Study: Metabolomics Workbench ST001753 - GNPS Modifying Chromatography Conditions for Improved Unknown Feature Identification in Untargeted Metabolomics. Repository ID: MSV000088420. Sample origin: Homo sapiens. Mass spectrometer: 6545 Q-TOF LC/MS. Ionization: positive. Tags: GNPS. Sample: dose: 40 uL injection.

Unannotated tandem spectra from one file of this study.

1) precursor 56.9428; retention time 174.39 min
55.9346 [100.0]
56.0501 [1.5]
56.9425 [33.6]
56.9647 [12.9]

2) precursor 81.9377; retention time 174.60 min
41.0339 [45.4]
49.9896 [67.4]
54.9931 [8.9]
55.0537 [100.0]
55.0752 [6.3]
67.0426 [20.8]
79.9406 [61.9]
81.9389 [61.4]

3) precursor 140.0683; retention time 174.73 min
41.0000 [15.4]
51.9401 [11.7]
52.9985 [14.8]
53.9479 [12.9]
54.9471 [100.0]
54.9753 [1.2]
57.9347 [59.3]
66.9389 [9.3]
67.9348 [11.5]
82.9325 [19.2]
82.9578 [1.0]
83.9304 [47.1]
84.0385 [5.9]
94.9411 [16.7]
96.0778 [88.2]
96.1191 [1.2]
98.9595 [16.3]
98.9830 [1.3]
99.9332 [4.1]
121.9518 [6.6]
140.0718 [7.9]

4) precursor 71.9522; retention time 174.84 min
40.1814 [1.4]
42.0341 [73.2]
42.0574 [2.4]
44.0494 [28.0]
55.0542 [35.3]
55.9572 [21.7]
56.0479 [12.1]
57.0590 [16.3]
71.9525 [100.0]

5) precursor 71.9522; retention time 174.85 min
40.1207 [2.5]
42.0335 [10.4]
44.0490 [18.4]
53.9396 [11.0]
55.0537 [21.4]
55.0811 [1.1]
55.9346 [100.0]
55.9571 [31.8]
55.9805 [1.9]
56.0496 [32.5]
56.0854 [1.1]
57.0564 [16.1]
71.9521 [94.6]

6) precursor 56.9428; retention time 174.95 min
42.0346 [5.9]
56.9422 [100.0]

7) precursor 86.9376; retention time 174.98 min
42.0341 [3.6]
42.9652 [6.2]
44.0122 [10.2]
44.0503 [22.4]
44.0590 [17.7]
53.9389 [9.5]
55.9365 [6.4]
56.9421 [22.9]
69.0535 [6.0]
69.9335 [100.0]
70.9410 [86.2]

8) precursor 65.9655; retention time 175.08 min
65.9647 [100.0]
66.0017 [0.7]
66.1147 [3.4]
66.2449 [1.8]

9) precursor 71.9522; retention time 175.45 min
42.0351 [23.9]
44.0496 [39.5]
44.0862 [1.3]
51.9625 [5.1]
55.0545 [32.1]
55.0787 [1.9]
55.9576 [22.5]
56.2436 [3.5]
57.0586 [34.3]
57.2574 [1.8]
71.9515 [100.0]

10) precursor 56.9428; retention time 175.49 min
42.0340 [2.9]
56.9425 [100.0]

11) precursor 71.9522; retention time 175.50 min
42.0336 [12.8]
43.9756 [3.2]
44.0587 [11.9]
55.0541 [25.2]
55.9343 [27.9]
55.9572 [12.3]
56.0483 [4.5]
57.0579 [49.5]
57.0863 [2.5]
71.9512 [100.0]

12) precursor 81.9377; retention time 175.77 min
55.0400 [19.5]
65.0393 [100.0]
65.0642 [5.2]

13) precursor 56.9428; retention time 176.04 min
42.0350 [7.6]
56.9425 [100.0]

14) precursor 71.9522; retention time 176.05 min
42.3600 [2.1]
44.0498 [62.7]
55.9345 [59.0]
57.0570 [39.6]
57.0817 [1.2]
71.9510 [100.0]

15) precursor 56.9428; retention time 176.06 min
54.0540 [2.1]
56.9431 [100.0]

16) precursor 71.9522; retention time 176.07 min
41.1624 [3.0]
41.1928 [2.9]
42.0351 [39.1]
42.0611 [2.0]
44.0505 [25.5]
53.0389 [8.9]
55.0537 [14.2]
55.9345 [28.6]
55.9578 [16.4]
55.9779 [0.7]
56.0486 [16.7]
56.1317 [3.4]
57.0573 [11.6]
70.0658 [12.2]
71.9511 [100.0]

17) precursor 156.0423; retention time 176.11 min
43.0554 [82.0]
52.9390 [46.9]
67.9310 [7.7]
68.9345 [100.0]
68.9670 [5.5]
86.8832 [19.6]
96.9669 [58.4]
114.9452 [66.4]

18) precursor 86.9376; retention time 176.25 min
41.0377 [20.5]
43.0534 [24.0]
44.0495 [100.0]
53.9367 [38.0]
56.9398 [22.7]
69.9349 [82.5]
70.9412 [50.8]
71.0824 [3.7]

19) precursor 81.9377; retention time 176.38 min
55.0538 [95.6]
55.0839 [2.4]
55.9343 [100.0]

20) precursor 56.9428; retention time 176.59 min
55.9347 [100.0]
56.9424 [22.3]
56.9648 [12.8]

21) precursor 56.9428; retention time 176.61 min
42.0343 [3.7]
56.9422 [100.0]

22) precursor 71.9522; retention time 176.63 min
40.0790 [5.5]
40.1248 [1.4]
42.0327 [4.2]
43.0551 [1.9]
44.0493 [4.9]
55.0531 [7.3]
55.9342 [22.5]
56.0493 [22.7]
57.0573 [11.4]
71.9521 [100.0]

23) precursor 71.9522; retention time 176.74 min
44.0500 [27.5]
55.0540 [12.0]
55.9341 [21.3]
55.9574 [22.9]
57.0582 [14.1]
71.9523 [100.0]

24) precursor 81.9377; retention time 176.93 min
40.0187 [5.3]
67.0407 [100.0]
67.0681 [5.8]
79.9418 [89.3]
79.9720 [6.3]

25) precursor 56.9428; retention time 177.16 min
55.9348 [100.0]
56.9428 [39.2]
56.9653 [17.2]
57.0692 [0.9]

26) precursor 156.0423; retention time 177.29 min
51.9411 [100.0]
51.9626 [8.5]
67.9346 [39.9]
72.9369 [84.9]
82.0749 [59.9]
86.0960 [79.2]
86.9458 [29.9]
98.9620 [17.0]

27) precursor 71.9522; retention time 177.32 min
42.0342 [6.6]
42.2771 [2.0]
44.0500 [46.3]
44.0737 [1.7]
55.0540 [15.6]
55.0756 [1.0]
55.9351 [28.2]
55.9570 [9.2]
56.0493 [9.1]
57.0577 [24.0]
57.0866 [1.5]
71.9519 [100.0]

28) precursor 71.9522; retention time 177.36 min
40.0236 [0.6]
41.0382 [7.3]
42.0343 [15.3]
43.9531 [0.7]
44.0497 [8.1]
55.0554 [20.9]
55.9338 [7.3]
55.9564 [9.4]
56.0498 [22.3]
56.0713 [0.6]
56.9356 [3.2]
57.0575 [22.4]
71.9524 [100.0]

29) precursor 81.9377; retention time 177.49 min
49.9862 [40.7]
55.0182 [100.0]
55.9336 [18.3]
56.9643 [17.8]
65.0390 [82.9]

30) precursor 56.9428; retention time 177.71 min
55.9346 [100.0]
56.0616 [0.5]
56.9419 [28.2]
56.9647 [11.6]

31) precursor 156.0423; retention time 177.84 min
43.0187 [11.1]
44.0479 [100.0]
51.9400 [12.3]
56.0482 [28.9]
56.9408 [58.8]
67.9354 [65.1]
68.9336 [23.9]
84.0452 [48.9]
85.9438 [55.0]
96.9374 [37.1]
112.0518 [93.6]
114.9575 [14.4]
120.9524 [87.6]
133.9909 [42.7]
138.9476 [58.5]

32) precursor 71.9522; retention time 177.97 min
44.0494 [35.5]
55.0544 [28.9]
55.9344 [82.7]
55.9591 [10.5]
56.0483 [8.4]
57.0582 [91.7]
57.0788 [7.9]
57.2258 [4.1]
71.9510 [100.0]

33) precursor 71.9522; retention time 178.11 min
40.1646 [3.1]
42.3467 [2.8]
55.0537 [12.0]
55.9335 [27.8]
55.9560 [34.8]
56.0482 [4.2]
56.1845 [1.4]
56.2543 [8.8]
56.6068 [3.7]
57.0578 [84.8]
70.0640 [28.0]
71.9521 [100.0]

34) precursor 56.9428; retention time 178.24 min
55.9347 [100.0]
56.0511 [1.0]
56.9418 [28.2]
56.9649 [13.7]

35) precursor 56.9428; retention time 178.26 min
42.0350 [3.7]
56.9424 [100.0]

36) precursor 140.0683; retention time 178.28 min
54.9472 [100.0]
54.9788 [1.2]
55.0504 [3.4]
57.9347 [25.9]
60.9854 [10.1]
62.9812 [10.5]
65.9394 [5.9]
67.9343 [15.1]
80.9413 [10.6]
81.0522 [16.9]
82.0634 [6.3]
83.9311 [61.7]
95.9744 [7.2]
96.0781 [67.3]
98.9361 [19.0]
112.1165 [1.0]
121.9525 [47.9]
140.0669 [27.9]

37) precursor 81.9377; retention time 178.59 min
49.9873 [46.2]
61.4861 [100.0]

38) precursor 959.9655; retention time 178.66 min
64.9780 [1.3]
394.4111 [10.8]
862.4480 [6.4]
959.9659 [100.0]

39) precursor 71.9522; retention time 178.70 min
40.5327 [2.7]
43.0177 [12.7]
44.0491 [26.4]
55.0529 [3.8]
55.9347 [46.2]
55.9573 [29.9]
56.0491 [28.2]
57.0563 [17.0]
69.3775 [6.0]
71.9518 [100.0]

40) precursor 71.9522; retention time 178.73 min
40.0018 [2.6]
42.0343 [86.2]
44.0496 [41.5]
55.0531 [25.1]
55.9350 [63.5]
55.9575 [14.2]
57.0598 [18.4]
57.2600 [1.6]
71.9519 [100.0]

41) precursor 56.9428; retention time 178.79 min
41.0259 [13.5]
41.0392 [11.1]
54.9369 [3.0]
56.9424 [100.0]

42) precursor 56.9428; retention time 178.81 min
55.9349 [100.0]
55.9630 [1.4]
56.0491 [2.6]
56.9418 [28.2]
56.9650 [12.2]

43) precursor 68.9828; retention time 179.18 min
65.9673 [100.0]

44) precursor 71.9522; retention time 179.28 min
40.1888 [1.7]
40.2526 [3.1]
42.0341 [56.9]
42.0568 [3.5]
44.0499 [37.0]
55.0539 [47.1]
55.0814 [1.6]
55.9345 [87.0]
55.9561 [39.6]
56.0494 [21.3]
56.0689 [2.9]
57.0576 [4.6]
70.0632 [1.5]
71.9518 [100.0]

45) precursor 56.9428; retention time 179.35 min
55.9348 [100.0]
56.9428 [31.9]
56.9654 [25.1]
56.9935 [0.8]
57.0494 [1.9]

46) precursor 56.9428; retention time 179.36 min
55.9348 [100.0]
56.0509 [1.8]
56.9427 [24.3]
56.9656 [11.9]

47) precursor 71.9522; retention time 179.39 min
40.1101 [1.8]
42.0341 [30.9]
43.9514 [12.5]
44.0492 [31.8]
55.0556 [6.9]
55.9336 [22.2]
55.9573 [7.8]
56.0489 [10.7]
57.0569 [22.1]
57.0866 [1.3]
71.9522 [100.0]

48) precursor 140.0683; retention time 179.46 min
51.9417 [5.2]
52.9997 [9.0]
53.9399 [10.8]
54.9475 [100.0]
56.9641 [2.1]
57.9340 [27.0]
57.9567 [1.5]
68.9410 [4.7]
81.9393 [14.8]
83.9297 [41.3]
94.0591 [4.9]
95.9722 [18.0]
96.0777 [49.1]
98.9351 [18.4]
98.9711 [1.1]
99.9333 [6.7]
121.9508 [11.9]
140.0688 [10.6]

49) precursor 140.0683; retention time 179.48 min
51.9398 [23.8]
53.0001 [30.7]
54.9478 [100.0]
54.9754 [1.6]
57.9343 [10.6]
67.0527 [15.3]
67.9368 [1.2]
70.0733 [7.4]
77.9399 [8.8]
83.9310 [91.5]
85.0769 [13.6]
94.9451 [3.1]
95.9718 [16.4]
96.0776 [50.1]
97.9348 [3.1]
98.9373 [9.5]
121.9528 [21.8]
140.0700 [9.2]

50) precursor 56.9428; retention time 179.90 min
41.0264 [6.0]
56.9422 [100.0]

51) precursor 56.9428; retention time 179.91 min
55.9350 [100.0]
56.0487 [1.8]
56.9426 [35.7]
56.9654 [11.2]
